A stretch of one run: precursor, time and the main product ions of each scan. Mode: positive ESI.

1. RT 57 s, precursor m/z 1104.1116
183.0995 999
181.0896 219
385.1049 179
225.1171 160
184.1022 153
184.1409 147
339.1171 141
397.1577 141
341.0789 132
354.1914 128
487.1527 128
520.0256 125
174.0408 122
501.4137 122
884.4794 122
896.9059 122
173.0218 119
207.0657 119

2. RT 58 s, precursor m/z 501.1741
365.1389 999
317.0708 770
366.1440 699
463.0956 669
197.0300 630
356.1815 590
157.0818 569
243.1284 569
337.0993 539
231.0328 530
137.0655 520
315.1440 520
299.0503 490
230.0275 480
338.0984 480
226.1207 470
234.1016 470
370.9903 450

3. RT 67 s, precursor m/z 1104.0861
183.0980 999
181.0817 198
335.2467 113
885.5026 94
178.1411 88
622.9379 85
915.8945 83
759.5088 80
561.0376 78
856.7812 76
131.9050 75
182.0932 75
289.0667 73
694.9631 73
483.1627 71
189.0571 68
201.1118 68
300.9995 68

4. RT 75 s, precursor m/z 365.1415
365.1363 999
243.1071 193
105.0192 184
209.0848 184
211.7963 180
183.0964 174
223.0393 165
321.2159 165
79.8843 162
219.0278 159
301.1029 159
227.9901 152
235.0545 152
146.9665 149
259.0280 146
226.1593 140
193.0532 137
233.0769 137

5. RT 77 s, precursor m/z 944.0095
758.3260 999
461.2019 874
897.9129 839
223.0960 821
157.9069 803
807.8538 803
164.9270 785
183.1025 785
400.0081 767
605.7480 749
225.0664 731
607.9523 714
613.0964 714
730.4691 714
228.0023 696
317.7013 696
458.1324 696
482.9488 696

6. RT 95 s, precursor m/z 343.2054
183.0996 999
184.1030 226
105.0320 183
163.0765 112
164.1718 83
181.1847 82
150.0560 70
105.0497 67
165.0929 62
157.9717 61
220.1356 61
117.0091 60
157.0857 58
309.2239 57
175.9793 53
181.0831 53
277.0407 53
85.8789 52

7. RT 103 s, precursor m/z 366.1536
243.0986 999
209.9309 783
207.0584 647
199.0921 568
203.0621 568
205.0504 568
304.8859 522
322.1109 522
303.1454 511
167.0737 500
183.1034 500
184.1030 500
209.0795 500
281.1097 500
307.0005 488
123.0473 477
182.0824 477
188.0712 465

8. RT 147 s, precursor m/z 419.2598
419.2569 999
223.0940 644
224.0992 144
219.0543 120
412.6816 118
139.0419 116
300.0757 112
359.0511 112
337.2156 103
163.0528 99
183.1035 99
191.7955 97
287.0654 95
185.0798 93
240.0007 93
125.9516 91
273.0736 91
193.0643 89

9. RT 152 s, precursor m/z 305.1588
137.0603 999
122.0363 416
153.0719 358
152.0633 309
151.0564 245
305.1584 237
138.0574 211
182.0750 167
116.0582 159
121.9360 159
177.0760 156
94.0404 153
141.8127 153
154.0699 150
181.0711 147
139.0614 141
209.0587 141
107.0482 139

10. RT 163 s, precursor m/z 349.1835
153.0540 999
349.1842 995
139.0387 618
125.0595 561
154.0629 523
110.0366 437
185.0804 412
170.0579 145
127.0380 134
111.0424 121
95.0139 118
126.0596 118
163.0376 113
155.0338 92
155.0684 83
137.0621 80
147.0449 74
211.0793 66

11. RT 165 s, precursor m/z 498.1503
185.0806 999
317.0805 305
281.1348 290
241.1389 277
283.1488 261
153.0547 225
251.1285 203
209.0801 184
351.1003 184
471.1110 142
281.0973 130
115.0400 126
219.0101 123
259.0678 122
221.0837 116
313.1682 116
267.1128 115
271.0966 115

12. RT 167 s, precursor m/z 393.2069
393.2115 999
151.0433 446
209.0741 193
131.0864 168
59.9916 151
83.0936 140
238.0578 140
167.0716 138
193.0510 138
293.1037 138
309.0841 138
163.0502 135
180.0730 135
193.0931 135
219.0307 132
221.0689 132
222.0842 132
324.1162 132

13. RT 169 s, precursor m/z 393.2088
393.2094 999
223.0957 134
151.0380 98
114.1042 92
121.0352 85
207.1056 81
88.0484 77
158.0741 75
312.1749 71
137.0585 69
140.0448 69
189.0545 67
238.8929 67
240.1022 67
235.0941 65
123.0407 64
131.0431 64
159.0907 64

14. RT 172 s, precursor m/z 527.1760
283.1509 999
525.2850 891
283.1172 439
281.1362 286
267.1559 258
527.1756 256
154.0552 232
268.1644 227
284.1500 206
265.1425 202
181.0470 190
365.1650 171
281.1700 166
106.0385 138
245.1531 136
193.0672 134
515.1265 134
228.0713 131

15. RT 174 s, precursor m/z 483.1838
483.1852 999
481.2591 739
94.0418 228
297.1201 210
137.0597 189
138.0636 187
181.0526 187
295.1497 172
299.1111 172
219.1044 168
281.1310 148
268.8807 131
105.0681 129
221.0522 129
420.1531 125
226.0817 116
281.0833 116
125.0739 114

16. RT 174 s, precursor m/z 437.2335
437.2343 999
123.0491 153
251.1241 121
110.0355 75
279.1265 75
171.0917 63
122.0678 62
137.0608 55
243.1438 55
116.1118 54
207.0780 54
165.0700 53
317.0278 53
155.1108 52
176.0823 52
138.0309 51
233.0834 51
296.1243 51

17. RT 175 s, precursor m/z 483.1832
483.1861 999
481.2578 345
297.1052 144
283.1539 134
285.1171 120
195.0780 102
224.0739 93
351.1466 92
137.0582 89
265.0877 89
161.0656 85
265.1130 84
153.0694 83
463.2191 80
128.9934 66
161.0950 66
221.0619 64
239.0681 64

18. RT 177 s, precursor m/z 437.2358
437.2377 999
249.1113 58
209.2603 46
155.0835 41
311.2062 40
145.0492 39
205.0818 39
257.0190 39
149.0590 38
303.0854 36
127.0160 36
145.0324 36
203.0471 36
210.1085 36
316.1930 36
97.8567 35
206.0968 35
208.1400 35

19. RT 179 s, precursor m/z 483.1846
481.2623 999
483.1844 333
137.0602 104
297.1113 84
194.0740 77
267.1601 73
267.1141 57
252.0724 52
165.0702 46
283.1028 44
122.0333 42
193.0579 38
175.0755 34
167.0670 33
265.0881 33
251.0661 32
161.0645 31
184.0797 30

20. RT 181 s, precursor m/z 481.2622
481.2614 999
137.0598 246
265.0870 113
267.1574 77
297.1137 58
285.1151 55
194.0699 52
121.0634 45
181.0655 43
205.0872 39
166.0823 38
195.0697 37
266.0901 36
122.0415 35
237.0935 35
149.0590 34
225.0910 34
227.0675 34

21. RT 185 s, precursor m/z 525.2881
525.2884 999
219.0995 193
181.0521 161
189.0908 120
283.1465 100
249.1156 92
523.2565 88
267.1558 83
182.0531 70
281.1308 54
167.0686 53
152.0428 50
291.1189 50
151.0388 48
268.1542 46
278.1320 46
205.0875 45
325.1587 45

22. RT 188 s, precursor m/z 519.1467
219.1027 999
181.0505 398
267.1566 398
519.1483 315
174.0700 258
265.1411 237
189.0943 225
201.0894 206
335.0817 199
188.0844 194
190.0976 181
264.8466 163
161.0578 160
168.2041 157
235.1240 155
162.9996 152
259.1531 147
404.1469 145

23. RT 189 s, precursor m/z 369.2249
369.2252 999
367.2103 438
367.1774 346
351.2100 280
107.0875 190
367.2573 112
92.8994 105
219.8351 105
251.1323 103
137.0585 101
265.1411 101
145.0613 99
213.1239 99
280.1675 99
182.0102 97
95.0157 96
163.0733 96
200.1516 92

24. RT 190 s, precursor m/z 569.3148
569.3151 999
323.1427 460
339.1818 360
307.1518 357
205.0483 355
151.0314 249
181.0488 247
325.1979 234
283.1504 206
309.1621 204
265.1392 196
86.9214 189
297.1757 179
218.0580 176
327.1826 169
311.1503 164
567.1852 164
372.1364 161

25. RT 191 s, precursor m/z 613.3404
613.3398 999
181.0497 148
353.1973 109
369.2263 76
151.0406 50
351.1720 42
265.0869 41
233.0844 36
267.1631 34
323.1472 34
354.2018 34
352.1845 34
239.0919 33
251.1031 33
611.3284 33
355.2068 32
293.1395 30
371.1092 30

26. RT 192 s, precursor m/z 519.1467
519.1531 999
267.1550 383
137.0633 190
277.1376 182
267.1996 180
219.1339 173
291.1258 145
268.1575 143
323.1910 141
279.1271 133
147.1282 130
179.0074 128
229.0559 128
253.1163 128
122.0679 124
151.0409 124
205.0584 122
250.0475 122

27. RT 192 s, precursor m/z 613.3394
613.3419 999
267.1562 354
181.0480 349
369.2240 210
268.1605 164
167.0695 154
140.0497 109
307.1611 108
370.2330 105
367.2074 102
187.0802 101
611.3272 93
285.1164 89
353.1874 88
251.1083 82
351.2141 82
413.1828 82
383.2353 81

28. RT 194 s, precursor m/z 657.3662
657.3657 999
181.0470 168
137.0593 90
267.1521 85
167.0700 47
325.0952 42
333.1382 40
182.0542 39
337.1626 38
325.2070 36
321.1255 33
122.1079 33
207.0318 33
145.8501 32
58.0228 31
221.1237 31
370.2166 31
350.0792 30

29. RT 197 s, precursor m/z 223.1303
223.1295 999
149.0616 230
205.0572 208
179.1271 171
105.0335 151
177.1211 148
188.1151 146
107.0463 136
159.0759 136
123.0489 134
147.0172 129
111.0139 126
163.0529 126
172.0815 124
175.0815 124
177.0928 124
105.0702 121
207.1602 121

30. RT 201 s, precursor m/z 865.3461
603.2061 999
285.1311 631
604.2066 329
605.2099 108
441.1512 96
440.1447 91
286.1357 50
185.0394 38
309.0916 37
283.1480 34
606.2090 33
205.0831 28
123.0419 27
173.0625 26
511.1813 25
425.1242 24
167.0723 23
269.0871 22

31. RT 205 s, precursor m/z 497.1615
497.1672 999
181.0512 519
265.1398 298
495.2700 239
155.0638 228
307.1489 209
311.1713 200
167.0746 187
267.1629 187
494.2709 161
357.1108 159
358.1279 156
437.1288 156
137.0574 152
152.1116 145
275.0752 143
270.1408 139
195.1255 137

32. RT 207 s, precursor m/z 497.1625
307.1518 999
308.1528 263
497.1664 254
181.0477 184
495.2530 146
151.0384 143
309.1702 90
107.0496 82
269.1413 80
167.0713 70
283.1413 67
291.1108 67
227.0556 65
357.1214 63
309.1022 62
140.0426 59
311.1457 59
163.0757 56

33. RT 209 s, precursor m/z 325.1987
325.1972 999
323.1807 196
179.0818 134
181.0511 107
306.1989 107
323.1494 102
62.0904 98
155.0786 90
264.2007 87
214.0101 86
184.1301 84
120.9937 83
195.0823 83
219.0603 83
88.0410 81
123.0689 81
109.1051 80
199.1269 80

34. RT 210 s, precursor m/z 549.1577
549.1559 999
307.1505 217
309.1696 157
221.0404 132
192.0453 119
368.2209 119
535.1318 119
181.0470 116
305.1368 113
367.2121 106
249.1112 103
323.1819 103
534.1379 103
191.0347 95
296.1070 94
337.1013 92
158.1067 91
255.1211 91

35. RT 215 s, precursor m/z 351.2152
351.2136 999
130.0799 139
293.1715 123
333.1948 123
199.0784 104
255.1387 101
96.0458 99
105.0642 98
349.1835 98
349.1557 94
191.1546 93
108.0960 91
242.9734 91
207.0641 89
106.0877 88
169.8431 88
336.1176 88
277.0344 86

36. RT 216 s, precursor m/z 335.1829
335.1821 999
126.1034 145
150.0586 131
160.0529 127
130.0776 124
119.0333 118
167.0696 118
216.0483 118
109.0325 115
167.0884 115
269.0830 115
95.0564 113
128.9890 113
165.0905 111
170.1100 111
123.0077 108
277.1104 108
107.0524 106

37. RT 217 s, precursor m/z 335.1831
335.1845 999
123.0475 273
333.1859 227
138.0637 184
157.0834 155
165.0241 152
136.0779 146
93.0720 135
106.9826 135
153.0770 135
196.0720 135
214.0161 132
241.0525 132
149.1078 129
162.9996 129
166.0705 129
181.0511 129
224.1278 129

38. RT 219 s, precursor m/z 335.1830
335.1827 999
163.0733 270
167.0674 239
209.0736 199
195.1144 196
165.8835 182
103.0577 176
139.0796 162
192.1042 157
165.0784 154
288.1380 154
156.0757 151
235.0909 151
243.0789 151
252.0703 151
257.0447 148
83.9041 145
111.0474 145

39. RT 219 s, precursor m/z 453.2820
453.2828 999
451.2667 504
433.2504 137
251.1307 100
435.2622 78
295.1473 75
178.0594 72
164.0523 64
269.1051 64
450.2485 64
223.1435 63
226.0370 62
292.7058 61
196.0516 60
289.0906 60
177.0570 59
123.0533 55
137.0621 55

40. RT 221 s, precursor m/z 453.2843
453.2806 999
451.2651 356
435.2665 77
151.0384 67
345.2079 55
433.2734 55
177.0546 53
393.2010 53
251.1254 52
436.2805 48
182.0557 46
279.0568 42
314.1812 42
434.2499 41
241.0664 41
335.1467 41
197.0823 40
88.9501 39

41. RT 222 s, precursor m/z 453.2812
453.2818 999
451.2687 461
435.2646 268
433.2597 136
231.0962 105
245.1105 88
295.1416 84
394.2150 84
240.1333 83
450.2516 80
433.2111 78
107.0154 77
209.1195 76
337.1661 70
416.7797 65
223.0751 63
263.0987 62
286.0692 62

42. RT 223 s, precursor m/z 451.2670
451.2631 999
449.2593 303
435.2578 225
283.0770 164
354.1613 162
267.1509 159
433.2475 157
449.2154 155
435.2754 152
160.9917 146
267.0936 146
434.2524 141
351.1740 139
365.2332 130
394.2285 130
187.0502 116
204.1716 112
160.0881 111

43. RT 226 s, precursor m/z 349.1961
349.1962 999
145.1043 377
151.0442 357
91.0601 311
73.0541 292
181.0527 292
188.0742 242
253.1668 242
118.0741 238
193.1002 238
203.0736 234
196.0264 227
205.1673 227
159.0799 223
195.1022 223
180.0944 219
133.0447 211
143.1040 211

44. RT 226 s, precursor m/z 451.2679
451.2670 999
435.2734 294
449.2461 193
249.1501 191
433.2522 153
267.1552 137
436.2758 137
434.2286 110
151.0686 108
349.1649 108
225.1068 107
431.2341 102
165.0859 100
434.2577 94
109.0667 91
174.9706 91
275.1840 91
335.1812 90

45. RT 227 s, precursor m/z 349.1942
349.1947 999
173.0513 209
181.1045 196
166.0217 170
143.0860 160
107.0515 157
221.1143 152
123.0408 147
191.0527 142
147.0828 137
106.9907 134
131.0705 132
106.0651 129
109.0574 129
84.8886 124
227.0784 124
267.1161 124
166.0883 121

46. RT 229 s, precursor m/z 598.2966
184.0738 999
595.3505 278
167.0699 177
596.3499 130
124.9991 119
381.2232 105
173.0623 99
397.2148 94
161.0551 82
185.0755 81
151.0720 74
309.1692 74
481.2773 74
133.0657 71
205.0892 67
281.1100 66
364.2050 65
169.0690 64

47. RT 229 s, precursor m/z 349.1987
349.1941 999
105.0702 196
157.1015 183
153.0592 155
346.1469 148
256.0222 128
159.0432 126
201.0611 126
120.0812 124
172.0815 120
182.0986 120
139.0818 115
218.0813 115
240.0069 115
105.0355 113
209.0706 113
135.0199 111
255.1258 111

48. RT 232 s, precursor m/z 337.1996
337.1990 999
335.1856 455
303.1599 159
121.9230 143
191.0832 131
211.0738 129
146.0521 125
249.1515 120
218.0786 118
217.1254 116
180.0706 113
195.0617 109
161.0659 106
243.8670 106
149.1078 104
240.1366 104
300.0864 104
76.8830 102

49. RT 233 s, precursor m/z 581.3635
581.3644 999
579.3494 454
184.0737 224
381.2282 142
184.1087 138
465.2698 138
236.0786 132
579.2740 124
131.0456 122
358.1294 114
363.1827 114
270.0920 108
335.1774 107
313.1121 106
191.0694 101
167.0763 100
193.0540 96
366.1377 96

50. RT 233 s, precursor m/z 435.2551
433.2158 999
377.2294 827
208.1718 633
433.2592 596
173.1737 492
157.0972 485
91.0581 462
417.2701 455
211.0999 440
377.1900 425
123.0424 417
274.1330 417
109.0595 403
122.0591 403
128.8604 403
131.0934 403
149.0641 403
186.0754 403

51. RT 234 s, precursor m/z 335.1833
335.1821 999
167.0730 175
107.0833 123
171.0784 93
180.0865 87
145.1035 85
155.0539 85
169.1079 82
166.0653 80
153.1262 77
68.0396 76
91.0648 74
99.0425 74
137.0633 74
250.0664 74
151.0589 73
105.0705 71
175.0207 71

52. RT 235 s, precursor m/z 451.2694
449.2492 999
225.1171 645
335.1887 588
95.0517 541
143.0851 505
105.0723 468
310.1760 468
171.0979 427
193.0824 411
227.1313 411
335.2207 411
393.2228 411
298.1844 406
189.1275 401
292.1549 380
99.0979 370
433.2509 370
126.0521 364

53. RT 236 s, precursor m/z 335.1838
335.1843 999
181.0992 129
333.1967 109
291.1565 97
137.0554 94
125.0584 89
91.0577 83
189.0900 80
136.0478 77
85.0518 76
140.0756 76
143.0494 76
224.1099 76
333.2366 76
253.0878 73
135.0893 71
167.0662 71
229.0454 71

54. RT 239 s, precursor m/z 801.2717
801.2689 999
117.0692 414
175.0366 411
151.0728 394
169.0965 374
385.1164 307
399.1395 292
389.1996 278
181.0539 261
133.0723 249
143.0830 240
189.0544 235
239.1388 235
247.1365 235
133.0562 229
319.0874 229
327.2023 226
386.1363 226

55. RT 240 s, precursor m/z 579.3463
579.3467 999
577.3359 375
465.2827 184
137.0587 139
265.1335 136
131.0888 125
489.2794 123
163.0387 119
379.2222 119
213.0647 116
211.0767 111
381.2167 109
363.1730 108
411.1967 107
191.1071 104
523.3170 104
335.1778 100
307.1431 97

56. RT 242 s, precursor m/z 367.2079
367.2123 999
365.1952 223
105.0702 203
365.2294 178
307.1830 158
233.1198 151
140.0450 129
155.0414 129
208.0913 126
308.1915 126
195.1004 122
128.0670 120
123.0386 115
217.0490 115
251.1628 115
91.0557 113
145.1187 110
182.9583 110

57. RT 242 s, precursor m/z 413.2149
413.2128 999
119.0852 181
109.0262 172
155.0835 141
181.0504 140
411.2330 134
167.0726 133
410.2573 122
189.0580 119
191.0821 112
148.0847 105
378.1516 102
277.0209 100
261.1573 98
305.1048 96
96.0807 95
118.0416 95
217.1150 95

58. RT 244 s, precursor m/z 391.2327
389.1945 999
136.0511 870
262.1169 617
107.0865 489
227.1213 451
374.2206 430
171.0937 419
203.1302 419
231.1289 403
157.0817 376
245.1369 365
106.1060 354
213.1092 354
161.0260 344
244.1245 338
210.9810 328
189.1157 306
211.1024 301

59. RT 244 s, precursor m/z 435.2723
435.2706 999
433.2499 143
417.2593 103
335.1895 89
147.0437 87
419.2781 87
291.1849 63
251.1614 59
377.1934 53
106.0446 49
345.2041 46
384.0480 46
165.0903 45
235.7990 45
153.0572 44
181.9081 43
252.1625 43
152.0747 41

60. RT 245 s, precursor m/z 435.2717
435.2723 999
417.2251 142
417.2595 138
433.2298 118
335.1797 109
433.2563 103
251.1200 82
359.1819 56
415.2463 56
163.1111 53
138.1102 52
420.2785 51
108.0980 49
109.0635 48
133.8509 48
146.0687 48
117.0736 47
419.2780 47

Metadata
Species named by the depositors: Homo sapiens
Mass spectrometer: maXis
Preparation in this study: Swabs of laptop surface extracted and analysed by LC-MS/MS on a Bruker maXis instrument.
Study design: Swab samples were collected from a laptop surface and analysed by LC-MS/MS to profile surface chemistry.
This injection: setting: laptop surface; material: laptop surface swab
Study: laptop v3
Accession: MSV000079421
